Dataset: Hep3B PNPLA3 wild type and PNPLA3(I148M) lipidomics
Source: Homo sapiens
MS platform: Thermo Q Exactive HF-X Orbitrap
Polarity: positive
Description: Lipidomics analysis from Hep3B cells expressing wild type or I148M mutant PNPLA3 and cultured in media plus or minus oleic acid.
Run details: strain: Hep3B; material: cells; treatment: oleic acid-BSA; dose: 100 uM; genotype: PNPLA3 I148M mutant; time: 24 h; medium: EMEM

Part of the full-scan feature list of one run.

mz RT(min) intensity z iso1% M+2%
524.504 10.23 1.2e6 1 31 -
790.533 10.23 1.1e6 - - -
782.474 10.23 6.5e5 - - -
844.526 10.24 2.0e6 1 64 -
577.510 10.24 8.0e5 - - -
570.547 10.26 3.3e6 1 36 -
786.530 10.26 2.6e6 1 57 -
799.911 10.26 1.3e6 - - -
813.311 10.26 1.3e6 - - -
814.325 10.26 8.1e5 - - -
1612.131 10.26 7.1e5 1 95 -
800.904 10.26 6.4e5 - - -
964.526 10.26 5.3e5 - - -
597.487 10.27 5.5e6 1 40 12
760.487 10.27 3.3e6 1 40 -
842.589 10.27 2.5e6 1 44 -
847.602 10.27 2.0e6 1 64 -
1476.003 10.27 1.3e6 1 86 52
1518.053 10.27 1.3e6 1 90 -
389.305 10.27 7.4e5 - - -
341.305 10.27 7.4e5 - - -
824.546 10.27 6.1e5 - - -
1544.070 10.29 2.1e6 1 101 -
840.576 10.29 1.4e6 1 44 -
676.490 10.29 5.5e5 - - -
385.273 10.30 9.0e5 1 41 -
846.529 10.30 5.7e5 - - -
1502.021 10.32 2.2e6 1 83 51
866.590 10.32 1.3e6 1 53 -
1494.058 10.32 1.1e6 - - -
707.606 10.33 3.7e6 - - -
664.527 10.33 2.8e6 1 45 -
367.320 10.33 7.9e5 - - -
731.685 10.33 6.5e5 - - -
808.485 10.35 6.5e5 - - -
878.574 10.36 2.6e6 1 46 -
1520.065 10.36 1.0e6 1 136 55
861.546 10.36 9.8e5 - - -
1482.053 10.36 9.3e5 1 119 75
709.557 10.36 5.7e5 - - -
709.612 10.36 5.3e5 - - -
786.501 10.38 7.4e6 1 43 -
1528.037 10.38 6.8e6 1 90 48
749.533 10.38 5.7e6 1 40 14
1570.085 10.38 2.4e6 1 69 -
771.515 10.38 1.4e6 1 33 -
1513.044 10.38 1.4e6 1 112 55
1546.078 10.38 1.1e6 1 78 -
802.472 10.38 1.0e6 - - -
1550.021 10.38 7.2e5 1 117 -
1495.059 10.38 7.1e5 - - -
689.526 10.38 6.1e5 - - -
1508.069 10.38 5.3e5 1 101 -
369.351 10.38 5.2e5 - - -
1050.693 10.39 1.5e6 1 73 34
727.670 10.39 1.1e6 1 44 -
574.446 10.39 6.4e5 - - -
696.496 10.39 5.5e5 - - -
601.519 10.41 4.3e6 1 40 -
1539.062 10.41 4.2e6 1 86 45
708.609 10.41 1.7e6 - - -
770.740 10.41 1.3e6 - - -
758.379 10.41 1.2e6 - - -
692.578 10.41 6.5e5 - - -
771.753 10.41 5.7e5 - - -
625.518 10.42 7.6e6 1 41 -
702.651 10.42 7.3e6 - - -
885.548 10.42 3.4e6 1 50 -
822.527 10.42 9.7e5 1 68 -
738.545 10.42 5.7e5 - - -
510.488 10.43 3.4e6 1 39 -
532.470 10.43 2.3e6 1 38 -
790.560 10.43 2.1e6 1 61 -
667.660 10.43 1.3e6 1 28 -
384.326 10.43 9.9e5 - - -
607.391 10.43 6.9e5 - - -
743.676 10.43 6.2e5 - - -
1561.044 10.43 6.1e5 - - -
773.530 10.43 5.9e5 - - -
492.477 10.45 4.7e6 1 34 -
729.661 10.45 4.5e6 1 44 10
726.506 10.45 3.2e6 1 41 -
702.535 10.45 1.3e6 - - -
691.574 10.45 1.2e6 - - -
214.483 10.45 9.5e5 - - -
647.645 10.45 8.6e5 - - -
716.568 10.45 6.0e5 1 61 -
907.531 10.45 6.0e5 - - -
717.612 10.45 5.4e5 - - -
700.636 10.45 5.2e5 - - -
862.625 10.47 5.7e6 1 58 20
884.607 10.47 2.1e6 1 40 -
715.510 10.47 1.7e6 - - -
816.550 10.47 8.3e5 - - -
844.614 10.47 7.5e5 - - -
698.555 10.47 6.0e5 - - -
887.563 10.48 3.6e6 1 53 17
819.512 10.48 1.3e6 - - -
1493.077 10.48 8.2e5 1 104 -
589.519 10.48 7.4e5 - - -
386.341 10.48 7.3e5 - - -
1679.128 10.48 6.4e5 1 88 -
526.483 10.48 5.6e5 - - -
750.565 10.49 2.6e6 1 46 14
755.556 10.49 1.6e6 - - -
690.540 10.49 1.5e6 - - -
1581.108 10.49 9.3e5 1 93 -
728.519 10.49 8.2e5 - - -
909.545 10.49 7.2e5 - - -
709.691 10.49 6.4e5 - - -
868.606 10.51 9.3e5 - - -
1556.099 10.51 7.9e5 1 134 -
740.558 10.51 6.4e5 - - -
813.497 10.53 1.9e6 1 54 -
1519.094 10.53 1.3e6 1 98 -
337.469 10.53 7.5e5 - - -
1505.078 10.53 7.4e5 1 99 -
748.511 10.53 6.3e5 - - -
1567.116 10.54 5.3e6 1 91 55
747.562 10.54 2.4e6 - - -
1550.091 10.54 1.6e6 1 100 61
1572.078 10.54 1.6e6 1 86 -
265.252 10.54 1.2e6 - - -
836.591 10.54 1.1e6 - - -
1531.094 10.54 1.0e6 - - -
848.600 10.54 8.8e5 - - -
691.545 10.54 7.5e5 - - -
603.534 10.55 5.3e6 1 35 10
759.552 10.55 1.1e6 - - -
341.124 10.55 8.4e5 - - -
613.519 10.57 3.5e6 1 53 -
1500.097 10.57 3.1e6 1 65 36
1516.069 10.57 9.3e5 - - -
741.528 10.58 6.1e6 1 31 11
890.575 10.58 4.1e6 1 50 -
786.528 10.58 2.3e6 - - -
873.548 10.58 1.1e6 - - -
790.538 10.58 9.2e5 1 77 -
703.218 10.60 1.6e6 - - -
703.729 10.60 1.3e6 - - -
302.790 10.60 7.0e5 - - -
246.101 10.61 6.3e5 - - -
1486.136 10.63 1.0e6 - - -
1483.112 10.63 7.0e5 - - -
302.795 10.63 6.1e5 - - -
685.567 10.64 3.9e6 - - -
703.667 10.64 3.5e6 - - -
707.584 10.64 3.1e6 - - -
703.460 10.64 2.7e6 1 47 -
572.552 10.64 2.7e6 - - -
810.529 10.64 2.3e6 - - -
214.479 10.64 1.9e6 - - -
391.777 10.64 1.2e6 - - -
704.918 10.64 1.1e6 - - -
1456.096 10.64 7.9e5 - - -
698.148 10.66 6.8e6 - - -
1445.126 10.66 5.2e6 1 80 47
1428.123 10.66 3.5e6 1 97 49
723.048 10.66 2.1e6 - - -
1467.104 10.66 1.5e6 1 102 72
1459.121 10.66 1.5e6 1 60 -
1076.841 10.66 1.4e6 2 152 -
1388.189 10.66 8.5e5 1 86 -
1073.831 10.66 8.1e5 - - -
742.562 10.67 6.8e6 1 42 -
699.140 10.67 2.9e6 1 26 -
787.528 10.67 1.9e6 - - -
1065.849 10.67 1.5e6 - - -
1433.102 10.67 9.9e5 - - -
704.239 10.67 7.8e5 - - -
709.064 10.68 6.7e6 - - -
376.395 10.68 4.2e6 - - -
569.542 10.68 3.1e6 - - -
710.079 10.68 2.8e6 1 27 -
686.570 10.68 2.3e6 - - -
702.507 10.68 1.1e6 - - -
766.570 10.68 1.1e6 - - -
812.544 10.70 4.4e6 1 49 -
563.504 10.70 2.1e6 1 25 -
811.530 10.70 1.4e6 - - -
850.606 10.70 1.4e6 - - -
819.591 10.70 1.2e6 - - -
1509.135 10.72 6.5e6 1 84 42
667.614 10.72 6.3e6 1 48 16
702.652 10.72 4.2e6 - - -
558.485 10.72 4.1e6 1 30 -
729.661 10.72 3.1e6 1 32 -
661.528 10.72 3.1e6 1 56 -
778.535 10.72 3.1e6 - - -
714.505 10.72 2.6e6 - - -
793.542 10.72 1.1e6 - - -
201.644 10.72 7.9e5 - - -
665.655 10.73 7.2e6 1 41 -
776.583 10.73 3.5e6 1 41 -
745.655 10.73 2.4e6 - - -
820.587 10.73 1.9e6 1 54 -
365.305 10.73 1.3e6 - - -
684.610 10.73 1.2e6 - - -
800.907 10.73 1.1e6 - - -
718.644 10.73 9.5e5 - - -
1612.130 10.74 4.9e6 1 96 56
844.525 10.74 2.5e6 - - -
908.616 10.74 1.5e6 1 63 -
1638.145 10.74 1.4e6 1 140 -
716.555 10.74 9.5e5 - - -
201.638 10.74 8.5e5 - - -
1409.105 10.76 3.2e6 1 81 54
813.309 10.76 1.7e6 1 75 -
227.070 10.76 1.3e6 - - -
1512.098 10.78 7.5e6 1 96 55
709.582 10.78 1.6e6 - - -
725.519 10.78 9.9e5 - - -
706.593 10.79 5.3e6 - - -
214.481 10.79 2.4e6 - - -
799.915 10.79 2.1e6 - - -
798.530 10.79 2.0e6 - - -
713.072 10.79 1.9e6 - - -
760.628 10.80 7.5e6 1 42 -
701.082 10.80 4.4e6 - - -
712.056 10.80 4.2e6 - - -
712.545 10.80 2.2e6 - - -
702.074 10.80 2.1e6 - - -
1445.183 10.80 1.2e6 - - -
1462.081 10.80 7.3e5 - - -
707.600 10.82 5.3e6 1 40 -
818.590 10.82 1.8e6 - - -
723.600 10.83 2.0e6 - - -
706.187 10.83 1.5e6 2 73 -
870.541 10.83 1.1e6 - - -
589.518 10.83 1.0e6 - - -
790.575 10.83 9.0e5 - - -
722.552 10.85 6.2e6 1 46 -
744.496 10.85 4.6e6 1 49 -
858.599 10.85 1.7e6 1 58 -
1640.151 10.85 9.0e5 - - -
786.503 10.88 4.0e6 1 68 -
1570.084 10.88 2.1e6 1 94 -
839.649 10.88 1.4e6 - - -
1565.135 10.89 3.6e6 1 51 -
1596.099 10.89 3.0e6 1 132 69
570.457 10.89 1.3e6 - - -
704.521 10.91 1.6e6 - - -
770.735 10.91 1.5e6 - - -
758.384 10.91 1.2e6 - - -
1489.101 10.91 9.1e5 - - -
520.509 10.92 4.7e6 1 37 -
751.572 10.92 2.2e6 - - -
1436.125 10.92 1.2e6 - - -
1622.116 10.94 1.4e6 1 77 -
930.601 10.95 1.5e6 - - -
733.921 10.95 1.1e6 - - -
726.797 10.97 5.0e6 - - -
738.379 10.97 5.0e6 - - -
664.491 10.98 3.6e6 1 49 -
732.697 11.00 2.4e6 - - -
739.597 11.00 1.3e6 - - -
812.518 11.01 5.2e6 1 56 -
904.590 11.01 2.2e6 - - -
882.612 11.01 1.9e6 - - -
1544.065 11.01 1.8e6 1 66 82
771.513 11.01 1.5e6 - - -
302.791 11.01 1.5e6 - - -
928.590 11.03 6.9e6 1 69 -
722.511 11.03 2.2e6 - - -
911.565 11.04 2.7e6 - - -
627.534 11.04 2.1e6 - - -
796.585 11.04 2.0e6 - - -
651.534 11.06 5.8e6 1 51 -
1494.114 11.06 1.3e6 - - -
804.550 11.07 5.5e6 1 51 -
1572.100 11.07 4.0e6 1 101 62
1488.095 11.07 2.3e6 1 94 -
884.614 11.07 2.3e6 - - -
770.508 11.07 2.2e6 - - -
1564.131 11.10 3.6e6 1 93 -
1486.082 11.10 2.7e6 - - -
744.042 11.10 1.7e6 - - -
748.526 11.10 1.3e6 - - -
752.523 11.11 3.5e6 1 50 -
726.787 11.13 5.2e6 - - -
732.652 11.13 4.9e6 - - -
727.782 11.13 2.7e6 - - -
1512.093 11.13 2.3e6 1 145 -
778.537 11.13 1.7e6 - - -
738.389 11.14 4.9e6 1 41 -
1422.050 11.16 3.4e6 1 92 -
854.575 11.16 3.2e6 1 56 -
732.410 11.16 2.8e6 - - -
1501.600 11.16 1.5e6 - - -
732.177 11.17 2.2e6 - - -
549.487 11.19 4.0e6 1 53 -
1590.147 11.19 1.9e6 1 129 -
214.479 11.20 4.3e6 - - -
736.511 11.20 1.9e6 - - -
302.794 11.20 1.2e6 - - -
830.568 11.22 3.8e6 1 53 -
1448.067 11.22 3.7e6 - - -
214.476 11.22 3.5e6 - - -
1502.103 11.22 2.2e6 - - -
1450.076 11.22 2.1e6 - - -
752.494 11.23 3.9e6 - - -
764.717 11.23 3.6e6 - - -
302.788 11.23 1.4e6 - - -
651.534 11.23 1.3e6 - - -
202.147 11.23 1.0e6 - - -
1595.110 11.24 4.0e6 1 91 50
758.946 11.24 2.3e6 - - -
1621.127 11.26 4.8e6 1 101 43
758.173 11.26 2.0e6 - - -
719.534 11.26 1.8e6 - - -
1616.162 11.26 1.6e6 1 138 -
1548.099 11.27 6.0e6 1 96 -
842.569 11.27 4.0e6 1 79 -
1449.072 11.27 2.9e6 - - -
765.727 11.27 2.2e6 - - -
759.654 11.29 4.4e6 - - -
758.465 11.29 3.2e6 - - -
1603.081 11.29 2.8e6 1 115 48
1456.036 11.30 4.5e6 1 95 42
524.503 11.30 2.6e6 - - -
506.493 11.30 2.5e6 - - -
759.491 11.32 4.3e6 - - -
758.442 11.32 2.6e6 - - -
758.743 11.32 1.8e6 - - -
1430.021 11.32 1.4e6 - - -
1630.092 11.32 1.3e6 - - -
783.531 11.33 1.4e6 - - -
692.512 11.35 3.8e6 - - -
1574.117 11.35 3.4e6 - - -
788.517 11.36 5.4e6 1 34 -
551.503 11.36 4.6e6 1 53 -
1627.079 11.36 2.6e6 1 111 83
1529.059 11.36 2.3e6 - - -
1620.112 11.36 1.7e6 - - -
1645.126 11.38 5.0e6 1 91 49
909.546 11.38 3.1e6 - - -
760.374 11.38 2.4e6 - - -
932.614 11.38 1.5e6 - - -
778.538 11.39 2.7e6 - - -
772.777 11.39 2.2e6 - - -
341.305 11.39 1.6e6 - - -
1791.151 11.40 4.3e6 1 102 55
1575.119 11.40 2.8e6 - - -
1619.110 11.40 1.9e6 - - -
766.922 11.40 1.2e6 - - -
1605.085 11.42 1.1e6 - - -
1515.063 11.45 6.0e6 - - -
339.289 11.45 2.3e6 - - -
1483.056 11.46 5.2e6 - - -
1554.070 11.46 1.9e6 1 122 -
1679.110 11.46 1.4e6 1 132 -
1542.151 11.48 6.2e6 1 108 51
1507.093 11.48 3.0e6 1 117 -
913.579 11.48 1.9e6 - - -
1481.080 11.48 1.4e6 - - -
1593.166 11.48 1.1e6 - - -
930.606 11.49 5.5e6 1 56 -
1558.086 11.49 3.7e6 1 74 51
653.549 11.49 3.4e6 1 57 -
784.651 11.49 3.0e6 - - -
1541.078 11.51 2.1e6 - - -
753.491 11.51 1.6e6 - - -
765.728 11.51 1.3e6 - - -
738.383 11.51 1.0e6 - - -
1572.111 11.51 7.4e5 - - -
1546.095 11.51 7.3e5 - - -
576.507 11.52 3.5e6 - - -
651.534 11.52 3.2e6 1 55 -
771.513 11.52 2.2e6 1 52 -
802.607 11.52 1.7e6 - - -
784.179 11.52 8.8e5 - - -
810.527 11.52 7.7e5 - - -
790.578 11.54 3.4e6 - - -
778.201 11.54 2.9e6 - - -
1576.128 11.54 2.1e6 1 104 63
822.540 11.54 1.6e6 - - -
1448.062 11.54 1.3e6 - - -
1592.163 11.54 1.0e6 - - -
1432.036 11.54 9.8e5 - - -
1569.167 11.55 3.6e6 1 57 -
738.505 11.55 2.8e6 - - -
1509.080 11.55 2.5e6 - - -
779.190 11.55 1.7e6 - - -
282.279 11.55 1.3e6 - - -
575.503 11.57 7.7e6 - - -
781.555 11.57 5.8e6 - - -
723.510 11.57 3.5e6 1 67 26
791.047 11.57 3.2e6 - - -
1476.092 11.57 1.6e6 - - -
784.404 11.57 9.4e5 - - -
719.596 11.58 2.6e6 - - -
1559.121 11.58 2.0e6 1 91 54
1458.055 11.58 1.7e6 1 78 58
863.562 11.58 1.0e6 - - -
816.550 11.58 8.3e5 - - -
770.570 11.59 4.7e6 1 51 -
880.590 11.59 3.0e6 1 49 -
828.622 11.59 1.4e6 - - -
496.420 11.59 8.0e5 - - -
1522.088 11.59 7.2e5 - - -
